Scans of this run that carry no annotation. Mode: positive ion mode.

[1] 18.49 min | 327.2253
(327.224 100.00) / (325.210 29.10) / (219.878 12.45) / (222.861 11.96) / (164.995 9.86) / (286.275 9.50) / (230.862 9.37) / (115.967 9.25) / (244.882 8.75) / (263.046 8.75) / (124.131 8.51) / (209.076 8.51) / (215.886 8.51) / (220.864 8.51) / (91.051 8.39) / (186.224 8.26) / (199.152 8.14) / (234.893 8.14) / (255.897 8.14) / (243.878 8.01) / (165.031 7.89) / (136.117 7.77) / (199.118 7.77) / (268.077 7.77) / (291.088 7.77) / (150.023 7.65) / (179.084 7.65) / (219.923 7.65) / (175.009 7.52) / (238.876 7.52) / (128.962 7.28) / (211.984 7.28) / (185.122 7.15) / (97.064 7.03) / (183.016 7.03) / (227.863 7.03)

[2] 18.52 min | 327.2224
(327.224 100.00) / (245.872 18.01) / (150.022 16.65) / (149.018 16.27) / (135.116 14.31) / (124.083 13.44) / (215.882 12.33) / (234.897 9.62) / (285.275 9.50) / (171.077 9.37) / (240.888 9.37) / (218.883 9.12) / (192.874 9.00) / (224.142 8.88) / (243.881 8.88) / (120.088 8.51) / (263.074 8.39) / (189.019 8.26) / (204.081 8.26) / (244.886 8.26) / (285.202 8.26) / (157.012 8.14) / (195.165 8.14) / (109.103 8.01) / (162.976 8.01) / (174.858 8.01) / (225.883 7.77) / (285.175 7.77) / (115.962 7.65) / (126.967 7.52) / (165.117 7.52) / (165.158 7.52) / (219.161 7.52) / (185.031 7.40) / (231.888 7.40) / (147.126 7.28)

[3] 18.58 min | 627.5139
(327.219 100.00) / (624.015 17.77) / (321.229 17.19) / (328.220 13.65) / (301.130 11.43) / (325.208 8.18) / (327.175 8.11) / (435.688 6.79) / (167.034 6.71) / (329.193 5.83) / (435.809 5.46) / (625.393 5.46) / (371.144 5.38) / (247.239 5.09) / (316.146 4.94) / (305.235 4.87) / (333.233 4.87) / (175.141 4.79) / (362.158 4.79) / (137.132 4.72) / (288.231 4.72) / (262.253 4.64) / (542.000 4.64) / (618.572 4.50) / (264.270 4.43) / (300.018 4.43) / (341.301 4.43) / (625.502 4.43) / (134.086 4.35) / (323.247 4.35) / (331.146 4.35) / (121.027 4.28) / (173.078 4.28) / (225.179 4.28) / (306.241 4.28) / (255.073 4.20)

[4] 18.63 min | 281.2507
(149.025 100.00) / (150.029 38.11) / (181.103 18.82) / (121.029 17.47) / (133.102 16.11) / (150.135 15.06) / (240.282 12.65) / (151.025 12.20) / (133.067 11.75) / (153.124 11.30) / (204.091 10.85) / (159.122 10.39) / (167.141 10.39) / (183.091 10.39) / (194.059 10.39) / (213.886 10.39) / (234.193 10.24) / (259.900 10.24) / (100.072 10.09) / (222.993 9.94) / (213.131 9.79) / (93.075 9.64) / (119.088 9.64) / (142.077 9.64) / (196.128 9.49) / (247.234 9.49) / (254.164 9.49) / (123.086 9.19) / (124.120 9.19) / (125.994 9.19) / (115.967 9.03) / (121.106 9.03) / (199.876 9.03) / (223.189 9.03) / (135.115 8.89) / (137.131 8.89)

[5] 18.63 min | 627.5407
(327.234 100.00) / (328.235 24.91) / (325.216 11.02) / (305.248 10.66) / (624.033 10.66) / (341.311 10.03) / (302.153 9.77) / (321.245 9.77) / (201.173 8.06) / (323.230 8.06) / (351.252 7.44) / (612.902 7.08) / (352.263 6.99) / (606.550 6.81) / (327.287 6.36) / (297.245 6.27) / (341.362 6.09) / (234.120 6.00) / (275.107 5.83) / (622.031 5.83) / (177.168 5.65) / (287.946 5.55) / (244.923 5.47) / (555.192 5.47) / (498.008 5.38) / (505.355 5.29) / (613.916 5.29) / (301.148 5.20) / (117.077 5.11) / (157.119 5.11) / (177.004 5.11) / (205.921 5.11) / (303.244 5.11) / (95.053 5.02) / (145.107 5.02) / (259.237 5.02)

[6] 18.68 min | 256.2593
(256.259 100.00) / (192.871 28.42) / (202.862 19.82) / (117.959 19.65) / (239.159 17.37) / (130.999 15.78) / (169.974 14.04) / (205.080 12.99) / (117.067 12.81) / (159.112 12.81) / (109.099 12.10) / (141.072 12.10) / (142.996 12.10) / (233.071 11.93) / (131.040 11.58) / (171.112 11.58) / (189.994 11.58) / (146.979 11.40) / (145.058 11.05) / (233.889 11.05) / (102.952 10.70) / (194.868 10.70) / (166.986 10.53) / (231.046 10.53) / (210.879 10.35) / (129.966 10.17) / (141.979 10.17) / (143.082 10.17) / (185.874 10.17) / (201.165 10.17) / (253.907 10.17) / (97.954 10.00) / (143.901 10.00) / (186.021 10.00) / (117.983 9.83) / (174.998 9.83)

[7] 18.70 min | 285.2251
(285.224 100.00) / (159.121 18.10) / (233.904 13.09) / (230.174 10.61) / (145.103 10.28) / (157.098 9.18) / (192.877 9.05) / (283.210 8.53) / (107.085 8.40) / (171.122 8.40) / (185.144 8.40) / (210.885 8.20) / (177.132 7.94) / (183.121 7.94) / (121.107 7.81) / (105.076 7.62) / (228.898 7.55) / (231.179 7.55) / (201.129 7.29) / (217.893 7.29) / (189.169 7.16) / (187.112 7.03) / (135.083 6.96) / (160.084 6.96) / (240.877 6.90) / (203.146 6.64) / (119.087 6.57) / (212.881 6.57) / (267.214 6.57) / (156.097 6.51) / (202.873 6.05) / (241.158 5.99) / (188.124 5.92) / (255.182 5.86) / (256.894 5.80) / (185.133 5.73)

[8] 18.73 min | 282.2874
(210.885 100.00) / (201.131 90.19) / (149.027 75.98) / (197.138 73.05) / (211.156 66.65) / (135.121 57.86) / (230.878 53.91) / (215.149 52.44) / (133.106 51.46) / (119.090 49.02) / (183.121 48.05) / (213.139 48.05) / (261.904 45.58) / (185.101 44.12) / (231.914 43.63) / (142.082 42.16) / (173.134 41.19) / (243.175 41.19) / (173.900 39.70) / (185.139 38.23) / (153.136 37.74) / (206.203 37.74) / (157.105 37.26) / (199.149 36.77) / (177.133 35.79) / (215.888 35.30) / (244.917 35.30) / (163.153 34.81) / (151.031 34.30) / (135.046 32.84) / (233.903 32.84) / (240.276 32.84) / (282.285 32.84) / (107.088 32.35) / (115.965 31.86) / (191.878 31.86)

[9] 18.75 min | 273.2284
(273.228 100.00) / (258.203 35.35) / (123.083 26.68) / (145.110 25.17) / (201.172 24.32) / (131.091 21.48) / (147.088 17.53) / (149.101 16.21) / (111.085 14.79) / (135.084 13.20) / (107.088 13.10) / (105.072 12.92) / (128.065 12.82) / (135.122 12.82) / (97.069 12.25) / (175.151 12.07) / (136.085 11.50) / (189.135 11.03) / (137.099 10.84) / (142.079 10.84) / (163.117 10.56) / (176.112 10.56) / (199.159 10.56) / (129.072 10.37) / (188.126 9.99) / (190.174 9.89) / (271.296 9.80) / (162.113 9.42) / (171.123 8.95) / (271.214 8.76) / (187.156 8.48) / (259.207 8.48) / (211.150 8.39) / (161.103 8.20) / (154.079 8.11) / (189.170 7.82)

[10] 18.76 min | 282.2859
(150.032 100.00) / (134.098 95.75) / (187.112 95.17) / (197.136 86.08) / (111.083 84.23) / (109.107 79.98) / (155.094 71.53) / (139.119 69.09) / (181.102 69.09) / (192.879 67.29) / (111.117 66.65) / (183.118 66.65) / (267.221 66.06) / (187.151 64.26) / (125.101 63.62) / (97.107 63.04) / (161.098 61.23) / (238.884 60.01) / (141.070 55.76) / (171.083 55.76) / (159.087 55.18) / (116.975 52.73) / (97.066 52.10) / (97.977 51.51) / (182.107 51.51) / (251.925 50.93) / (143.086 49.71) / (95.087 48.49) / (163.157 47.27) / (173.138 47.27) / (225.134 47.27) / (145.105 45.46) / (210.891 45.46) / (115.965 44.24) / (133.103 44.24) / (100.076 43.63)

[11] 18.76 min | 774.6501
(184.078 100.00) / (339.298 10.60) / (185.082 10.07) / (633.597 9.23) / (591.549 7.61) / (592.544 5.53) / (337.286 4.16) / (125.001 3.70) / (774.659 3.39) / (352.299 3.26) / (265.259 2.98) / (634.599 2.86) / (340.296 2.77) / (179.877 2.67) / (772.641 2.64) / (274.101 2.58) / (290.980 2.36) / (631.572 2.36) / (124.128 2.30) / (444.767 2.30) / (151.150 2.27) / (169.164 2.24) / (327.248 2.18) / (150.037 2.11) / (267.294 2.08) / (338.318 2.08) / (499.289 2.08) / (142.010 2.05) / (127.040 2.02) / (178.052 1.99) / (254.253 1.99) / (131.036 1.96) / (246.244 1.96) / (745.114 1.96) / (178.121 1.93) / (104.115 1.90)

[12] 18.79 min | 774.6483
(184.078 100.00) / (339.297 15.86) / (591.548 10.17) / (185.080 5.55) / (634.599 4.98) / (774.647 4.58) / (633.597 4.42) / (293.293 3.98) / (186.078 3.81) / (338.276 3.68) / (135.119 3.34) / (338.318 3.34) / (337.285 3.15) / (353.301 2.94) / (632.592 2.81) / (274.097 2.71) / (341.317 2.71) / (264.275 2.68) / (136.120 2.64) / (592.559 2.64) / (133.117 2.54) / (179.192 2.54) / (589.575 2.51) / (262.263 2.44) / (511.397 2.44) / (265.261 2.41) / (325.262 2.41) / (166.063 2.38) / (392.120 2.38) / (121.106 2.34) / (343.927 2.28) / (421.254 2.28) / (164.015 2.21) / (195.012 2.21) / (185.139 2.17) / (462.265 2.14)

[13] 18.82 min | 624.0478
(622.044 100.00) / (540.018 13.02) / (558.030 6.12) / (477.998 5.22) / (455.998 4.39) / (624.046 3.46) / (393.979 3.23) / (476.003 3.14) / (413.987 2.32) / (351.965 2.19) / (541.022 1.81) / (415.980 1.73) / (269.942 1.55) / (476.998 1.40) / (331.963 1.27) / (395.978 1.17) / (353.963 1.15) / (478.997 1.15) / (457.995 1.14) / (289.948 1.11) / (349.973 1.01) / (291.946 1.01)

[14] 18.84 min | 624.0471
(622.044 100.00) / (540.018 14.37) / (478.000 5.86) / (558.028 4.49) / (393.978 3.87) / (624.047 3.26) / (455.996 3.13) / (476.004 2.98) / (541.019 2.75) / (331.962 2.51) / (413.986 2.39) / (415.981 1.83) / (457.994 1.56) / (269.943 1.44) / (349.974 1.24) / (373.973 1.17) / (289.949 1.17) / (351.968 1.15) / (290.934 1.14) / (479.001 1.07) / (602.040 1.00)

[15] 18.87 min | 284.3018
(284.300 100.00) / (134.097 31.49) / (282.227 25.76) / (225.166 20.58) / (192.880 19.46) / (269.232 19.24) / (133.104 18.68) / (143.088 18.68) / (157.107 17.10) / (105.072 16.65) / (210.888 16.20) / (145.103 15.19) / (135.088 14.51) / (234.902 14.40) / (159.086 14.17) / (116.975 14.06) / (93.075 13.72) / (199.120 13.50) / (203.149 13.50) / (244.189 13.27) / (173.139 13.16) / (189.171 13.05) / (177.134 12.82) / (227.190 12.71) / (109.103 12.60) / (130.130 12.60) / (177.167 12.60) / (165.133 12.49) / (119.090 12.37) / (203.894 11.93) / (217.161 11.93) / (175.110 11.58) / (147.121 11.25) / (199.156 11.14) / (131.086 11.02) / (231.182 10.69)

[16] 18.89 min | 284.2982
(284.298 100.00) / (135.080 71.04) / (161.135 53.08) / (135.117 47.46) / (149.135 45.58) / (119.087 42.09) / (213.166 40.21) / (149.097 39.40) / (199.150 38.60) / (242.172 38.06) / (121.103 37.52) / (192.878 37.52) / (197.137 36.18) / (145.103 33.79) / (189.163 31.91) / (143.088 31.37) / (185.133 30.03) / (129.069 29.76) / (282.227 28.96) / (173.134 28.69) / (201.128 28.69) / (123.085 27.61) / (179.148 26.27) / (211.148 26.27) / (229.198 26.27) / (245.192 26.00) / (98.963 25.46) / (116.975 25.46) / (134.099 25.20) / (177.126 25.20) / (230.879 24.94) / (220.869 24.40) / (269.231 24.40) / (231.182 24.13) / (171.115 23.86) / (147.120 23.60)

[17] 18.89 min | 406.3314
(184.075 100.00) / (264.271 64.06) / (125.000 37.45) / (360.327 18.47) / (265.278 16.78) / (110.103 14.92) / (166.066 12.54) / (121.992 12.20) / (135.981 12.20) / (185.079 11.69) / (205.838 11.19) / (267.027 11.19) / (93.076 11.02) / (294.121 10.85) / (249.812 10.68) / (360.269 10.34) / (91.057 10.17) / (390.354 10.17) / (158.831 10.00) / (161.134 10.00) / (269.047 10.00) / (195.121 9.83) / (138.064 9.66) / (135.116 9.49) / (329.216 9.49) / (234.189 9.16) / (322.164 9.16) / (165.127 8.81) / (285.261 8.81) / (185.132 8.64) / (186.166 8.47) / (253.904 8.47) / (290.271 8.47) / (141.133 8.31) / (242.165 8.31) / (359.255 8.31)

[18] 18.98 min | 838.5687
(184.077 100.00) / (653.562 77.05) / (651.547 62.74) / (577.530 51.86) / (655.578 43.87) / (578.532 35.72) / (654.571 34.52) / (109.101 29.42) / (656.572 27.05) / (495.413 26.03) / (208.001 25.00) / (95.088 22.96) / (185.083 22.96) / (496.414 21.25) / (576.518 21.25) / (652.540 20.07) / (657.623 18.71) / (575.518 17.52) / (657.587 16.83) / (173.132 16.66) / (749.544 15.82) / (123.127 14.97) / (654.731 14.97) / (776.609 14.62) / (171.121 13.94) / (157.024 13.77) / (245.143 13.77) / (651.667 13.44) / (97.105 13.10) / (78.039 12.76) / (663.431 12.76) / (110.113 12.59) / (656.688 12.24) / (175.160 11.90) / (167.181 11.74) / (133.108 11.57)

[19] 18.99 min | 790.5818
(605.567 100.00) / (184.080 67.48) / (606.570 42.97) / (352.293 13.40) / (607.572 10.85) / (339.298 10.42) / (603.553 10.41) / (341.315 9.34) / (265.260 8.86) / (185.080 6.29) / (123.120 4.93) / (604.553 4.62) / (267.275 4.40) / (95.089 4.08) / (109.104 3.87) / (135.121 3.20) / (125.002 3.12) / (247.253 3.10) / (342.318 2.91) / (97.104 2.84) / (421.285 2.78) / (788.639 2.75) / (353.298 2.71) / (340.303 2.70) / (121.104 2.62) / (354.310 2.60) / (266.263 2.48) / (155.017 2.24) / (606.679 1.96) / (137.133 1.83) / (608.573 1.65) / (111.120 1.44) / (186.086 1.43) / (107.090 1.36) / (249.263 1.32) / (205.201 1.27)

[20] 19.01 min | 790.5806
(605.567 100.00) / (184.079 71.88) / (606.570 43.77) / (603.550 12.12) / (265.261 11.48) / (607.571 10.37) / (185.081 9.91) / (339.297 9.33) / (352.293 8.83) / (267.275 8.61) / (341.314 7.21) / (604.557 7.12) / (109.105 6.40) / (95.089 3.93) / (247.248 3.64) / (354.310 3.63) / (125.005 3.56) / (135.122 3.38) / (121.103 3.11) / (155.016 3.03) / (111.121 2.94) / (342.315 2.80) / (608.581 2.32) / (163.153 2.31) / (186.079 2.31) / (340.298 2.31) / (788.628 2.26) / (249.264 2.15) / (149.137 2.14) / (353.297 2.01) / (165.167 1.90) / (137.152 1.79) / (151.150 1.76) / (111.081 1.68) / (110.106 1.60) / (123.120 1.60)

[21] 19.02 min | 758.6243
(184.079 100.00) / (339.299 22.79) / (337.281 14.90) / (577.533 14.10) / (338.291 13.84) / (313.288 10.63) / (340.303 10.36) / (125.004 8.09) / (617.596 7.82) / (619.620 7.22) / (306.293 6.48) / (756.495 6.02) / (367.330 5.35) / (481.760 5.21) / (321.218 5.01) / (352.296 4.95) / (263.248 4.88) / (755.467 4.81) / (155.009 4.75) / (262.268 4.75) / (95.090 4.61) / (145.078 4.61) / (420.334 4.61) / (618.619 4.48) / (609.005 4.41) / (121.102 4.35) / (203.124 4.35) / (185.083 4.28) / (339.380 4.28) / (208.011 4.21) / (493.259 4.21) / (179.190 4.14) / (107.089 4.01) / (367.232 3.88) / (672.005 3.81) / (737.522 3.81)

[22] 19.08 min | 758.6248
(184.080 100.00) / (339.300 25.10) / (577.542 18.76) / (337.283 15.11) / (265.258 14.33) / (617.611 11.24) / (340.304 10.19) / (420.333 8.78) / (341.306 7.52) / (338.286 7.31) / (175.999 5.90) / (184.117 5.69) / (367.335 5.62) / (247.251 5.55) / (335.336 5.27) / (95.092 4.92) / (161.139 4.71) / (267.274 4.71) / (256.035 4.64) / (506.961 4.64) / (125.002 4.57) / (383.317 4.57) / (98.988 4.50) / (266.279 4.50) / (282.333 4.36) / (199.029 4.29) / (121.103 4.22) / (368.343 4.22) / (253.307 4.08) / (403.278 4.08) / (755.472 4.08) / (279.279 3.94) / (606.434 3.94) / (421.400 3.87) / (615.455 3.87) / (616.817 3.87)

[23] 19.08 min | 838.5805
(184.079 100.00) / (655.583 76.56) / (653.575 76.03) / (651.550 66.75) / (341.314 58.50) / (208.005 58.01) / (654.571 52.59) / (577.528 50.24) / (576.524 45.36) / (361.276 40.99) / (145.103 36.87) / (654.644 34.55) / (575.527 34.01) / (175.156 33.25) / (579.549 29.91) / (578.563 29.37) / (652.553 28.34) / (656.587 26.03) / (123.123 25.78) / (511.426 25.27) / (395.320 25.00) / (657.593 24.74) / (135.120 24.49) / (496.419 23.97) / (354.315 23.71) / (385.279 23.71) / (245.230 22.94) / (163.154 22.17) / (107.092 21.13) / (400.298 20.62) / (147.120 20.36) / (131.088 20.10) / (342.315 20.10) / (595.136 19.85) / (221.888 19.34) / (838.581 19.07)

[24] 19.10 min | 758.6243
(184.080 100.00) / (339.300 25.90) / (337.287 23.35) / (577.536 18.80) / (420.338 10.99) / (121.102 7.35) / (340.307 7.29) / (313.288 6.63) / (123.121 6.18) / (619.638 5.92) / (97.111 5.73) / (109.109 5.33) / (141.177 5.27) / (367.324 5.14) / (575.527 5.14) / (421.335 4.88) / (558.027 4.82) / (213.234 4.75) / (380.295 4.75) / (283.279 4.68) / (749.188 4.68) / (575.669 4.62) / (578.587 4.55) / (310.859 4.49) / (338.292 4.43) / (98.986 4.36) / (618.601 4.36) / (756.491 4.36) / (107.085 4.29) / (95.089 4.23) / (381.117 4.23) / (251.766 4.16) / (402.975 4.16) / (208.004 4.10) / (446.361 4.10) / (615.607 4.10)

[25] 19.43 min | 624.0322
(622.029 100.00) / (540.006 15.14) / (477.988 6.70) / (558.015 5.56) / (455.987 5.36) / (393.973 3.84) / (413.974 3.58) / (475.993 3.45) / (415.971 3.42) / (624.036 3.19) / (351.959 2.54) / (331.955 2.28) / (289.943 1.82) / (353.956 1.65) / (541.010 1.58) / (476.999 1.44) / (395.966 1.35) / (287.947 1.34) / (269.937 1.27) / (311.952 1.19) / (247.933 1.16) / (332.944 1.16) / (125.993 1.12) / (478.985 1.10) / (559.022 1.08)

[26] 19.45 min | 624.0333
(622.029 100.00) / (540.005 13.28) / (477.986 6.46) / (558.015 6.09) / (475.992 3.79) / (455.986 2.55) / (351.961 2.26) / (413.975 2.21) / (393.971 2.08) / (415.971 2.04) / (624.030 1.99) / (331.952 1.86) / (559.020 1.57) / (395.969 1.49) / (311.948 1.47) / (289.939 1.45) / (290.928 1.43) / (329.962 1.30) / (373.964 1.26) / (245.936 1.21) / (269.939 1.21) / (457.976 1.21) / (333.947 1.19) / (287.949 1.13) / (352.945 1.11) / (541.007 1.10)

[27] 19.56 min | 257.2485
(115.963 100.00) / (210.885 91.21) / (217.885 39.09) / (228.896 36.84) / (202.866 34.84) / (233.899 34.59) / (207.875 32.59) / (203.887 31.08) / (208.879 28.83) / (175.881 25.07) / (221.897 24.82) / (215.893 24.56) / (212.881 23.80) / (211.886 23.56) / (189.864 22.06) / (230.894 22.06) / (248.044 21.30) / (185.879 21.06) / (225.889 19.80) / (204.864 19.30) / (251.890 18.30) / (244.911 17.80) / (195.875 16.54) / (235.903 16.54) / (118.961 15.78) / (171.856 15.54) / (149.132 14.78) / (119.955 14.54) / (179.078 14.54) / (223.890 14.54) / (185.926 14.28) / (180.870 14.04) / (186.881 14.04) / (251.912 14.04) / (216.882 13.78) / (234.896 13.54)

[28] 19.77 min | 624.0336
(622.029 100.00) / (540.006 15.04) / (477.988 6.85) / (393.969 4.81) / (558.013 4.09) / (475.993 3.98) / (455.985 3.70) / (624.033 2.83) / (331.953 2.25) / (413.975 2.11) / (541.006 1.99) / (415.971 1.86) / (287.948 1.80) / (289.943 1.36) / (333.950 1.33) / (351.959 1.31) / (290.928 1.21) / (352.949 1.15) / (248.980 1.08) / (353.957 1.01)

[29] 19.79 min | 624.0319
(622.029 100.00) / (540.007 16.11) / (477.990 5.36) / (455.986 4.76) / (558.014 4.63) / (393.972 4.52) / (475.992 4.24) / (413.977 2.79) / (331.953 2.79) / (624.036 2.43) / (415.972 2.30) / (289.944 2.00) / (541.009 1.59) / (248.979 1.36) / (457.987 1.33) / (333.949 1.18) / (351.960 1.18) / (478.987 1.16) / (245.939 1.14) / (287.948 1.12) / (353.958 1.12)

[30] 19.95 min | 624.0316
(622.028 100.00) / (540.005 12.33) / (477.988 6.18) / (558.014 4.51) / (475.993 3.90) / (393.970 3.70) / (541.008 2.71) / (455.985 2.45) / (331.952 2.19) / (413.976 1.89) / (269.936 1.64) / (624.032 1.64) / (415.971 1.63) / (289.941 1.59) / (125.992 1.04) / (290.925 1.02)

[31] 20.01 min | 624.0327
(622.029 100.00) / (540.006 12.20) / (477.989 5.75) / (475.994 4.82) / (558.015 4.78) / (624.032 3.67) / (455.987 3.17) / (393.970 2.79) / (413.976 2.14) / (331.953 2.00) / (415.974 1.86) / (351.957 1.73) / (541.008 1.65) / (289.947 1.58) / (333.948 1.07) / (269.936 1.04) / (373.962 1.01)

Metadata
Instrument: maXis
Sample: run type: blank; method: aqueous extract, maXis
Dataset: Human dataset
